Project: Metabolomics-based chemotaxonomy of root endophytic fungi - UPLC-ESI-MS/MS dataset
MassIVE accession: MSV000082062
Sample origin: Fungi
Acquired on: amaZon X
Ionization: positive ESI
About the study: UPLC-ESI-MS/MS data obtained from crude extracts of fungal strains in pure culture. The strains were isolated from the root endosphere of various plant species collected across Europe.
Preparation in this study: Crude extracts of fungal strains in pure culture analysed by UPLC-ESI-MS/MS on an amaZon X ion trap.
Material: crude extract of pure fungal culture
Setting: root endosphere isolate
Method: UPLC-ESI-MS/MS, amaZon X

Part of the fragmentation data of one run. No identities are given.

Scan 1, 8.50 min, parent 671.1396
<mz>203.075 231.068 249.119 372.165 423.108 453.125 591.153 651.182 653.132 654.212</mz>
<height>239 281 231 377 278 570 337 358 999 263</height>

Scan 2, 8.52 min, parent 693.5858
<mz>241.019 445.117 475.128 476.131 649.183 657.157 659.119 675.089 676.637 677.045</mz>
<height>310 957 757 285 338 258 639 346 283 999</height>

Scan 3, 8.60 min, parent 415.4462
<mz>117.100 119.099 133.071 277.036 279.116 295.088 397.153 398.175</mz>
<height>54 999 164 147 90 281 200 91</height>

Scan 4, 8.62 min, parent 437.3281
<mz>175.111 231.096 249.106 250.059 369.066</mz>
<height>74 182 999 135 136</height>

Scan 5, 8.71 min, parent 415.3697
<mz>119.119 133.091 249.061 250.095 285.116 295.075 341.131 395.106 396.163 397.146</mz>
<height>999 135 297 137 97 192 149 739 335 280</height>

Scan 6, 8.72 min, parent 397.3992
<mz>165.080 189.071 205.083 231.116 285.128 323.125 324.130 329.121 341.135 379.172</mz>
<height>804 180 292 185 999 872 210 286 279 441</height>

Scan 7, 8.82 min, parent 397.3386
<mz>165.093 189.087 205.184 231.112 273.081 285.128 323.166 329.133 341.145 379.142</mz>
<height>587 151 271 216 248 999 914 293 285 511</height>

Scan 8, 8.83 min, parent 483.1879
<mz>211.156 229.110 230.135 369.093 415.114 419.192 433.084 463.122 464.149 465.127</mz>
<height>60 999 141 56 54 54 133 70 41 121</height>

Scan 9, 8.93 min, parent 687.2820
<mz>421.112 607.123 615.167 641.179 642.163 643.143 651.119 667.272 669.170 670.147</mz>
<height>61 97 75 291 133 148 114 75 999 457</height>

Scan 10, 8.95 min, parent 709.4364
<mz>474.144 475.128 665.126 666.110 667.067</mz>
<height>324 130 999 318 105</height>

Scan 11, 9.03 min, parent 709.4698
<mz>474.127 475.157 665.127 666.088 667.122 689.199 691.177</mz>
<height>313 240 999 430 102 41 55</height>

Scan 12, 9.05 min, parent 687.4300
<mz>497.151 641.190 642.145 643.157 651.133 667.157 668.182 669.176 670.165 671.139</mz>
<height>69 243 93 145 152 225 153 999 309 72</height>

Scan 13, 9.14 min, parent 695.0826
<mz>445.143 447.119 448.140 475.142 476.160 649.196 651.065 675.163 677.151 678.066</mz>
<height>251 919 170 999 201 220 269 239 270 294</height>

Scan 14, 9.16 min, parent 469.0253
<mz>191.111 219.123 249.085 265.064 285.115 421.183 449.137 450.190 451.109 452.259</mz>
<height>580 490 211 412 253 200 999 433 786 241</height>

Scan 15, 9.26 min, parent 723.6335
<mz>488.105 489.113 490.112 679.107 680.069 681.083</mz>
<height>195 120 48 999 388 123</height>

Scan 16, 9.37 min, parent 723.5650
<mz>488.116 489.122 490.149 679.091 680.070 681.065 704.186</mz>
<height>343 201 49 999 398 188 46</height>

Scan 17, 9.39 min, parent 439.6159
<mz>161.086 162.096 268.129 279.184 299.225 311.168 381.217 420.149 421.098 423.207</mz>
<height>999 94 102 115 229 140 181 84 247 342</height>

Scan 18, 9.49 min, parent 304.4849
<mz>212.233 213.111 235.047 241.023 257.193 259.250 284.252 285.270 286.296 287.111</mz>
<height>999 65 57 46 68 41 450 566 54 47</height>

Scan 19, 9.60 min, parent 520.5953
<mz>184.049 185.019 351.169 502.309 503.260 504.371</mz>
<height>999 54 63 957 309 50</height>

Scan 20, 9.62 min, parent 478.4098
<mz>337.259 338.247 460.229</mz>
<height>999 221 103</height>

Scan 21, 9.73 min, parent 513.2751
<mz>181.108 207.044 247.091 249.096 250.080 265.037 494.080 495.110</mz>
<height>185 190 47 999 108 116 56 83</height>

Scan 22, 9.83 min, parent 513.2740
<mz>181.092 207.034 247.020 249.069 250.055 265.069 494.124 495.138</mz>
<height>137 174 46 999 121 78 61 110</height>

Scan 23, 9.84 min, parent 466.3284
<mz>321.164 325.279 326.288 337.109 338.151 397.139 447.167 448.244 449.132</mz>
<height>84 999 194 274 74 55 67 104 216</height>

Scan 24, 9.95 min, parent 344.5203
<mz>102.117 105.108 120.120 163.073 164.050 240.134 300.306 301.318 313.273 327.170</mz>
<height>275 63 986 999 146 59 589 92 50 100</height>

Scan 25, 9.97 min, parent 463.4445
<mz>189.065 207.042 231.087 257.071 283.108 351.066 369.083 395.093 413.069 445.117</mz>
<height>628 237 626 667 219 701 515 899 254 999</height>

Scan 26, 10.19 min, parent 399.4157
<mz>199.052 296.288 299.121 300.086 383.242</mz>
<height>433 60 999 105 46</height>

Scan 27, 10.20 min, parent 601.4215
<mz>175.110 231.113 249.084 250.077 353.116 354.116 453.135 454.087</mz>
<height>50 76 491 71 579 102 999 185</height>

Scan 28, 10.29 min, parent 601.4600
<mz>231.060 249.058 250.030 353.104 439.151 453.113 454.137 583.192 584.159</mz>
<height>114 476 81 600 43 999 145 70 45</height>

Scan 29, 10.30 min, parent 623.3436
<mz>271.045 375.106 474.168 475.144 476.137 477.212 579.142 604.949 605.194</mz>
<height>127 41 143 999 242 51 68 49 48</height>

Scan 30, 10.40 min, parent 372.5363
<mz>116.136 282.237 283.210 300.263 301.303 336.397 354.326 354.981 355.298 356.335</mz>
<height>689 468 205 999 179 109 388 48 117 47</height>

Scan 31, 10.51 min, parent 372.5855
<mz>282.262 283.274 284.274 300.280 301.232 310.312 353.261 354.302 355.064 355.275</mz>
<height>172 999 198 619 75 97 136 196 246 85</height>

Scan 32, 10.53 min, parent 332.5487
<mz>161.129 240.275 241.287 253.172 271.198 272.227 313.171 314.135</mz>
<height>43 999 181 57 361 50 120 54</height>

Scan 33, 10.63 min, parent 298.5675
<mz>109.017 120.991 165.051 187.089 245.209 253.146 255.053 279.021 281.209 294.167</mz>
<height>118 624 275 812 398 133 999 560 481 47</height>

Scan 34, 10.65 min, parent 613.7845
<mz>323.164 341.138 403.204 415.254 467.086 501.206 502.253 595.196 596.191 597.158</mz>
<height>174 147 259 199 619 490 151 999 304 390</height>

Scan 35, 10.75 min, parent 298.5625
<mz>109.134 131.991 162.998 216.147 226.960 261.928 268.305 270.314 279.130 280.208</mz>
<height>389 572 659 596 456 258 461 999 645 410</height>

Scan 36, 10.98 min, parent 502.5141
<mz>359.183 421.205 483.418 484.413 485.280 486.277</mz>
<height>131 88 66 55 999 257</height>

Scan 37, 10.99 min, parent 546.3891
<mz>291.218 335.184 378.304 403.144 465.271 501.164 527.321 528.255 529.281 530.222</mz>
<height>44 56 102 124 49 57 47 46 999 270</height>

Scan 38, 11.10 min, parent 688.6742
<mz>257.161 301.105 353.212 503.225 627.420 669.451 670.726 671.359 672.020 672.374</mz>
<height>110 115 61 127 74 54 64 999 61 188</height>

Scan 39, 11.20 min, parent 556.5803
<mz>301.254 371.200 539.351 540.356</mz>
<height>46 104 999 276</height>

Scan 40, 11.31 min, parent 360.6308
<mz>268.290 269.294 341.358 342.265</mz>
<height>999 151 155 47</height>

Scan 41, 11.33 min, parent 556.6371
<mz>256.085 257.226 283.258 284.192 285.143 371.185 538.388 539.313 540.346 547.280</mz>
<height>68 104 67 150 59 370 131 999 248 138</height>

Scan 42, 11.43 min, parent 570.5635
<mz>177.063 270.994 327.206 371.207 372.175 553.344 554.322</mz>
<height>67 40 42 369 50 999 251</height>

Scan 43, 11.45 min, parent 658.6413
<mz>327.195 371.240 415.238 459.211 460.240 640.368 641.340 642.362</mz>
<height>48 66 58 999 115 71 519 62</height>

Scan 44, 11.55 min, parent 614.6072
<mz>177.151 327.145 415.235 416.191 597.318 598.354</mz>
<height>44 53 999 146 476 73</height>

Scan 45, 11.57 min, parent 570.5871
<mz>177.090 283.173 371.190 372.185 553.331 554.358</mz>
<height>48 60 999 155 619 160</height>

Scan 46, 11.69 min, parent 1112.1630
<mz>617.344 682.332 700.356 701.416 810.464 811.431 828.459 829.405 1093.678 1094.630</mz>
<height>213 362 999 198 195 179 996 288 937 472</height>

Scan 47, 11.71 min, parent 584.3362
<mz>454.268 510.728 511.687 512.730 516.668 517.185 573.708 574.196 574.694 575.176</mz>
<height>556 745 999 710 777 552 719 641 832 921</height>

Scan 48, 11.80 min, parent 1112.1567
<mz>682.383 700.393 701.383 793.423 810.437 811.361 828.439 829.372 1093.641 1094.607</mz>
<height>298 888 186 125 178 176 999 233 833 427</height>

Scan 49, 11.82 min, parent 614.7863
<mz>271.168 309.078 415.216 416.228 509.333 597.339 598.340</mz>
<height>47 74 261 76 68 999 209</height>

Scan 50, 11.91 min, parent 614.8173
<mz>177.073 221.120 271.160 315.104 371.184 415.203 416.235 596.356 597.340 598.328</mz>
<height>55 41 57 42 57 423 91 42 999 184</height>

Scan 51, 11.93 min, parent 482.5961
<mz>283.135 465.312 466.295 467.264</mz>
<height>127 999 277 47</height>

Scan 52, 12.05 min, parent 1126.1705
<mz>631.366 696.367 714.398 715.384 824.477 825.424 842.457 843.412 1107.667 1108.636</mz>
<height>205 366 999 192 132 135 903 318 864 470</height>

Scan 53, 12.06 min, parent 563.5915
<mz>256.183 284.201 285.208 412.134 412.721 413.154 421.734 422.279 554.298 554.777</mz>
<height>821 999 150 204 116 145 345 143 683 464</height>

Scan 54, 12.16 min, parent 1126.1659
<mz>631.381 696.401 697.387 714.391 715.382 825.430 842.472 843.425 1107.670 1108.633</mz>
<height>167 333 156 999 216 179 805 232 920 580</height>

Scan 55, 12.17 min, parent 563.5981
<mz>256.229 284.189 412.213 413.250 421.740 422.261 540.295 546.335 554.271 554.806</mz>
<height>728 999 266 165 178 108 90 168 718 183</height>

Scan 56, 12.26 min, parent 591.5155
<mz>510.698 516.726 518.234 524.698 525.697 526.190 534.716 581.227 582.200 582.679</mz>
<height>679 786 684 571 999 613 774 994 798 786</height>

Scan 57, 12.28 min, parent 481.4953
<mz>283.137 355.196 356.183 465.346</mz>
<height>119 999 187 160</height>

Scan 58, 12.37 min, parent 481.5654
<mz>283.176 355.195 356.208 465.328</mz>
<height>59 999 158 112</height>

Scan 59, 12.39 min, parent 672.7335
<mz>285.204 329.167 353.213 459.240 567.359 654.311 655.060 655.404 656.271 656.433</mz>
<height>107 95 101 342 82 143 273 999 162 72</height>

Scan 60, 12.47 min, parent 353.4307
<mz>236.084 238.020 296.090 306.262 311.137 318.241 332.098 334.143 335.119 336.181</mz>
<height>154 82 79 78 132 89 240 999 280 184</height>

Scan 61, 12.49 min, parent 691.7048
<mz>353.256 378.218 379.247 435.225 452.349 453.274 454.222 573.373 657.333 675.370</mz>
<height>109 269 852 268 249 999 177 126 97 161</height>

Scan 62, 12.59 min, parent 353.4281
<mz>174.843 276.147 284.709 293.108 311.282 312.990 331.976 334.078 334.327 335.262</mz>
<height>280 207 252 225 336 165 251 194 202 999</height>

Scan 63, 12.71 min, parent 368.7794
<mz>112.992 189.136 324.333 325.255 325.929 327.198 344.028 347.307 349.254 351.113</mz>
<height>821 644 841 637 797 628 977 672 844 999</height>

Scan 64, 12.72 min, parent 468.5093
<mz>221.071 239.121 283.127 421.299 422.269 448.871 449.341 450.348 451.306 452.290</mz>
<height>51 56 182 132 45 68 999 596 612 97</height>

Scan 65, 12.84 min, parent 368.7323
<mz>253.113 285.108 324.361 325.005 326.078 327.106 344.254 348.304 351.106 366.355</mz>
<height>340 311 921 358 285 999 364 456 401 327</height>

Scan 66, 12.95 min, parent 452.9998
<mz>295.168 309.171 312.381 313.376 325.090 411.227 413.215 431.778 433.222 435.298</mz>
<height>138 362 999 176 207 293 414 111 105 210</height>

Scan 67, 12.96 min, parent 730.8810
<mz>265.096 298.987 309.077 343.134 503.183 625.424 626.459 713.022 713.439 714.418</mz>
<height>48 49 60 136 188 58 43 87 999 269</height>

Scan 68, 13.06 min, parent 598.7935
<mz>343.262 371.187 581.383 582.311</mz>
<height>54 161 999 219</height>

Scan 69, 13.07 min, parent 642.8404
<mz>264.994 283.162 299.267 343.252 415.181 537.316 625.343 625.494 626.373</mz>
<height>46 43 62 82 191 96 999 120 195</height>

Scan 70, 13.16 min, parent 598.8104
<mz>371.192 372.158 415.207 581.369 582.314</mz>
<height>206 46 43 999 198</height>

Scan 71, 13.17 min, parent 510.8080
<mz>256.274 283.230 493.349 494.356 495.338</mz>
<height>79 120 999 262 44</height>

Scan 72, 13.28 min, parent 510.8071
<mz>256.241 283.242 327.193 429.315 493.346 494.325 495.398</mz>
<height>100 261 77 51 999 267 98</height>

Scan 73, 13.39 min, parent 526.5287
<mz>270.304 271.320 283.262 284.280 288.300 298.223 327.167 507.321 509.325 517.823</mz>
<height>962 197 999 183 55 41 80 42 73 62</height>

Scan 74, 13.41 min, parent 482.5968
<mz>283.167 284.154 355.283 436.303 437.378 463.360 464.284 464.901 465.325 466.349</mz>
<height>610 97 98 102 72 117 129 142 999 270</height>

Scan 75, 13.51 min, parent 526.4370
<mz>270.266 271.301 283.280 327.185 328.161 339.162 479.306 507.397 508.355 509.309</mz>
<height>999 215 963 892 134 179 144 358 300 833</height>

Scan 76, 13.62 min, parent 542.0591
<mz>256.285 257.258 283.264 284.275 311.287 312.299 327.228 485.360 523.263 524.381</mz>
<height>729 105 380 263 999 226 129 119 211 85</height>

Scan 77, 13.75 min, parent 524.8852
<mz>283.199 327.154 507.379 508.366 509.376</mz>
<height>41 71 999 333 129</height>

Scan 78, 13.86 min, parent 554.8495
<mz>270.271 271.216 283.272 284.312 298.333 299.321 311.304 312.205 371.183 537.423</mz>
<height>455 75 760 196 999 347 545 52 55 91</height>

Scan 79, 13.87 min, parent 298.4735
<mz>158.204 174.959 183.183 203.084 205.116 261.278 262.803 279.256 280.212 281.103</mz>
<height>422 502 452 627 436 999 780 956 942 388</height>

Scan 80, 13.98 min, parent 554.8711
<mz>270.288 283.258 298.272 311.282 327.163 371.167 536.435 537.307 538.368 539.339</mz>
<height>361 878 999 660 276 452 201 966 253 342</height>

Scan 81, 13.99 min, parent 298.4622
<mz>132.960 169.133 181.114 240.240 254.275 270.263 279.205 280.205 280.690 296.241</mz>
<height>508 358 607 547 721 663 999 368 476 304</height>

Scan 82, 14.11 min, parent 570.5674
<mz>283.273 284.245 311.273 312.382 371.200 372.154 425.333 553.354 554.354 561.751</mz>
<height>338 131 262 139 999 200 260 873 314 253</height>

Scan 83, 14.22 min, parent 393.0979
<mz>113.133 149.008 149.990 166.985 250.979 260.082 279.048 280.029 375.326 377.267</mz>
<height>135 999 140 301 150 122 537 99 225 134</height>

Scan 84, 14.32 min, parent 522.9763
<mz>270.293 271.307 298.335 299.339</mz>
<height>962 351 999 192</height>

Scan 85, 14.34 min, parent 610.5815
<mz>268.948 284.940 355.044 356.030 357.033</mz>
<height>124 84 999 328 144</height>

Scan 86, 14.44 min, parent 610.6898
<mz>268.925 269.956 284.953 355.039 356.023 357.028</mz>
<height>135 47 97 999 282 142</height>

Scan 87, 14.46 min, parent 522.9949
<mz>270.305 299.358 376.946 419.397 461.432 503.419 504.258 505.338 506.460 507.381</mz>
<height>999 263 98 91 94 100 155 222 156 120</height>

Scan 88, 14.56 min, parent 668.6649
<mz>283.266 284.273 309.250 311.295 312.313 429.067 593.410 594.379 631.374 632.380</mz>
<height>885 146 122 999 215 223 398 173 85 87</height>

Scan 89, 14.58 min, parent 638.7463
<mz>283.272 284.261 291.152 311.292 312.307 429.281 455.214 620.369 621.369 629.045</mz>
<height>994 220 214 999 162 250 160 135 121 110</height>

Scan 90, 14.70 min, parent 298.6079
<mz>169.022 175.084 195.116 196.959 199.053 241.116 242.161 252.752 268.272 270.209</mz>
<height>308 306 885 876 929 446 318 999 384 355</height>

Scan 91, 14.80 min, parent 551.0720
<mz>283.148 296.332 298.353 341.282 535.355</mz>
<height>50 54 999 62 832</height>

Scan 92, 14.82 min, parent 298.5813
<mz>133.165 139.093 175.095 201.147 239.053 240.209 252.738 256.178 271.303 296.334</mz>
<height>525 744 999 573 553 939 719 911 707 978</height>

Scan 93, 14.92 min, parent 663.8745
<mz>233.184 283.315 284.237 495.245 496.243 549.287 551.292 552.281 607.305 608.343</mz>
<height>73 119 64 219 116 59 646 290 999 184</height>

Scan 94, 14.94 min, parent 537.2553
<mz>197.073 255.130 256.126 491.356 492.385 497.311 518.383 519.250 520.476 521.297</mz>
<height>78 999 195 106 124 176 123 134 101 138</height>

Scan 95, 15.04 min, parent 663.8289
<mz>269.311 283.309 491.315 495.256 496.189 551.270 552.332 553.261 607.327 608.300</mz>
<height>59 313 75 215 178 735 469 71 999 293</height>

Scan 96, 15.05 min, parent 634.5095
<mz>233.114 255.248 269.260 283.266 284.232 425.239 593.286 616.436 617.269 621.699</mz>
<height>205 175 195 999 196 157 191 170 229 167</height>

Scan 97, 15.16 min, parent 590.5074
<mz>255.229 283.275 323.284 324.332 572.284 573.260 574.319</mz>
<height>78 60 999 250 70 923 203</height>

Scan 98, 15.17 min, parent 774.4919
<mz>233.031 353.036 523.151 549.343 581.085 635.366 656.387 674.341 701.280 716.342</mz>
<height>697 680 703 999 636 767 711 637 621 680</height>

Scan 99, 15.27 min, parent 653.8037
<mz>232.932 233.147 291.179 465.035 509.303 518.977 562.866 564.825 585.279 641.309</mz>
<height>780 999 867 584 575 709 560 978 620 557</height>

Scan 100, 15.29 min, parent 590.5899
<mz>255.207 283.234 323.289 324.287 572.241 572.422 572.849 573.318 574.230 574.999</mz>
<height>102 95 999 173 117 112 324 905 201 134</height>
